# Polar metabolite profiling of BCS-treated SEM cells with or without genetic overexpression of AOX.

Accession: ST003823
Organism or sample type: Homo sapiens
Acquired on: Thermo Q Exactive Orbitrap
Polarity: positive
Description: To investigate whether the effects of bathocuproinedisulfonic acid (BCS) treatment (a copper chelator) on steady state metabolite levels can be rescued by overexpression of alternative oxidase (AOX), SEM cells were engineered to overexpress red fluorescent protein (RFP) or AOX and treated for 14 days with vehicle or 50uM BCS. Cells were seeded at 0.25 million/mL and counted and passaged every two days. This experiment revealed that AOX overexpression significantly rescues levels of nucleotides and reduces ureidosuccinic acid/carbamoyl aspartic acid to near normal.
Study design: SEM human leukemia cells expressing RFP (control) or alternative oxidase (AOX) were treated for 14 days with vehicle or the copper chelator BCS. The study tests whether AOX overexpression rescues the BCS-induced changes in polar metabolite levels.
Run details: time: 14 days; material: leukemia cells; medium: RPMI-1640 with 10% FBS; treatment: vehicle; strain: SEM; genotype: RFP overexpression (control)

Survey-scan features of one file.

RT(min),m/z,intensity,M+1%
12.38,705.789,5.0e4,-
12.38,988.306,4.9e4,-
12.38,993.098,4.9e4,-
12.40,234.076,1.9e5,-
12.40,271.005,1.3e5,-
12.40,176.139,1.2e5,-
12.40,823.421,8.8e4,94
12.40,827.749,8.4e4,-
12.40,286.979,7.9e4,-
12.40,828.752,7.9e4,-
12.40,383.020,7.4e4,-
12.40,266.050,6.8e4,-
12.40,210.100,5.9e4,-
12.40,309.039,5.3e4,-
12.40,232.042,4.5e4,-
12.40,152.056,4.5e4,-
12.43,189.159,3.5e5,10
12.43,546.986,7.3e4,-
12.43,527.939,7.1e4,-
12.43,292.987,5.4e4,-
12.46,505.957,4.3e5,-
12.46,994.101,7.3e4,-
12.46,361.038,6.9e4,-
12.46,464.938,6.6e4,-
12.46,507.960,6.5e4,-
12.46,378.064,4.9e4,-
12.48,364.201,5.9e4,-
12.48,400.086,5.3e4,-
12.48,617.691,4.1e4,-
12.51,830.752,6.3e4,-
12.53,328.073,5.0e5,8
12.53,263.087,1.3e5,-
12.53,344.047,8.0e4,-
12.53,191.139,5.8e4,-
12.56,306.092,6.3e5,12
12.56,115.086,3.1e5,-
12.56,710.500,9.3e4,-
12.56,70.065,7.8e4,-
12.56,621.438,6.9e4,-
12.56,112.050,6.0e4,-
12.56,218.987,6.0e4,-
12.56,370.096,4.3e4,-
12.58,142.948,4.3e4,-
12.61,402.085,7.8e4,-
12.61,407.041,5.8e4,-
12.63,621.313,8.7e4,-
12.63,621.563,5.2e4,-
12.69,364.242,1.4e5,21
12.69,407.983,6.0e4,-
12.71,369.247,1.5e5,23
12.71,536.006,4.1e4,-
12.71,229.154,4.1e4,-
12.74,424.100,1.0e5,-
12.84,144.102,2.1e5,-
12.87,221.003,4.7e4,-
12.87,158.117,4.6e4,-
12.89,161.128,5.4e5,8
12.94,584.135,6.2e4,-
13.02,175.144,5.0e4,-
13.02,548.966,4.3e4,-
13.07,545.964,2.2e5,29
13.07,405.007,8.0e4,-
13.07,598.066,6.6e4,-
13.07,526.996,4.2e4,-
13.10,152.056,7.1e4,-
13.10,567.943,5.5e4,-
13.10,562.990,4.8e4,-
13.10,243.157,4.0e4,-
13.12,586.991,8.4e4,34
13.15,101.071,2.6e5,-
13.15,563.973,1.1e5,26
13.20,366.064,4.9e4,-
13.30,127.061,8.3e4,-
13.38,190.049,6.1e4,-
13.49,248.168,8.4e4,-
13.54,830.418,4.4e4,-
13.56,988.519,5.4e4,-
13.61,988.756,9.0e4,-
13.61,191.076,4.2e4,-
13.64,199.090,9.2e4,-
13.64,988.698,7.0e4,-
13.64,177.108,5.7e4,-
13.67,90.094,1.0e5,-
13.67,154.130,7.2e4,-
13.67,84.080,5.6e4,-
13.69,988.581,7.6e4,-
13.69,347.070,7.0e4,-
13.69,988.874,4.6e4,-
13.69,988.815,4.5e4,-
13.72,154.123,2.2e5,-
13.72,246.180,1.9e5,15
13.72,136.100,1.1e5,-
13.72,137.116,1.1e5,-
13.74,270.147,8.0e4,-
13.74,422.034,4.8e4,-
13.77,276.070,2.8e5,10
13.77,286.054,2.3e5,16
13.77,476.194,1.9e5,-
13.77,258.060,1.2e5,-
13.77,385.070,1.2e5,24
13.77,687.103,1.1e5,-
13.77,555.142,1.0e5,-
13.77,401.047,7.2e4,-
13.77,380.127,6.8e4,-
13.77,468.180,6.5e4,-
13.77,681.090,5.8e4,-
13.77,240.050,4.1e4,-
13.79,366.038,3.5e5,11
13.79,194.044,1.6e5,-
13.79,212.055,1.1e5,-
13.79,388.020,9.5e4,-
13.79,407.052,6.3e4,-
13.79,322.059,5.8e4,-
13.79,252.997,4.4e4,-
13.79,621.438,4.0e4,-
13.82,382.013,6.5e4,-
13.82,464.002,4.2e4,-
13.85,536.007,5.2e4,-
13.92,709.641,5.6e4,-
13.95,779.419,1.0e5,-
13.98,779.693,9.5e4,-
14.03,714.720,1.2e5,-
14.03,714.469,6.2e4,-
14.03,233.174,4.8e4,-
14.05,70.065,1.3e5,-
14.05,714.553,9.2e4,104
14.05,779.783,7.8e4,-
14.08,185.118,1.1e5,-
14.08,779.602,1.0e5,-
14.10,175.180,9.6e4,-
14.10,714.971,9.1e4,-
14.13,253.096,6.6e4,-
14.13,779.328,4.9e4,-
14.13,122.084,4.3e4,-
14.15,197.100,4.6e5,9
14.15,70.065,1.9e5,-
14.15,219.082,1.8e5,-
14.15,857.561,6.3e4,-
14.15,213.074,4.7e4,-
14.15,200.037,4.3e4,-
14.18,176.116,6.2e5,6
14.18,175.111,2.9e5,-
14.18,184.130,2.3e5,-
14.18,207.109,2.2e5,-
14.18,218.186,1.7e5,16
14.18,185.118,1.4e5,-
14.18,116.070,1.4e5,-
14.18,185.120,1.2e5,-
14.18,238.114,8.5e4,-
14.18,229.090,8.3e4,-
14.18,179.090,6.7e4,-
14.18,170.117,6.2e4,-
14.18,366.064,5.9e4,-
14.18,371.210,5.0e4,-
14.18,381.218,4.8e4,-
14.18,359.236,4.5e4,-
14.18,235.056,4.1e4,-
14.21,714.804,1.4e5,-
14.21,779.511,1.0e5,-
14.21,175.129,9.9e4,-
14.21,828.083,9.0e4,-
14.21,187.131,7.4e4,-
14.21,175.056,6.9e4,-
14.21,857.360,6.1e4,-
14.21,175.106,5.6e4,-
14.21,779.874,5.1e4,-
14.21,157.108,4.9e4,-
14.21,185.138,4.7e4,-
14.23,158.092,3.4e5,-
14.23,130.097,2.3e5,-
14.23,175.126,2.3e5,-
14.23,175.125,2.0e5,-
14.23,167.103,1.2e5,-
14.23,75.075,8.7e4,-
14.23,857.460,7.4e4,-
14.23,779.965,6.4e4,-
14.23,203.222,4.7e4,-
14.26,714.637,1.2e5,-
14.26,185.135,1.2e5,-
14.26,138.105,1.0e5,-
14.28,72.081,2.2e5,-
14.28,709.641,5.6e4,-
14.28,714.384,5.3e4,-
14.28,580.952,5.0e4,-
14.31,558.983,5.8e4,-
14.33,276.195,4.4e4,-
14.36,149.059,1.2e5,-
14.36,779.419,9.3e4,-
14.36,618.067,4.7e4,-
14.44,827.916,7.6e4,-
14.46,428.034,4.3e4,-
14.54,87.104,5.8e4,-
14.57,723.969,5.8e4,-
14.59,745.939,4.3e4,-
14.62,189.134,1.1e5,-
14.70,828.585,4.7e4,-
14.70,539.992,4.7e4,-
14.75,521.063,1.2e5,20
14.77,172.133,1.6e5,-
14.83,431.382,4.3e4,-
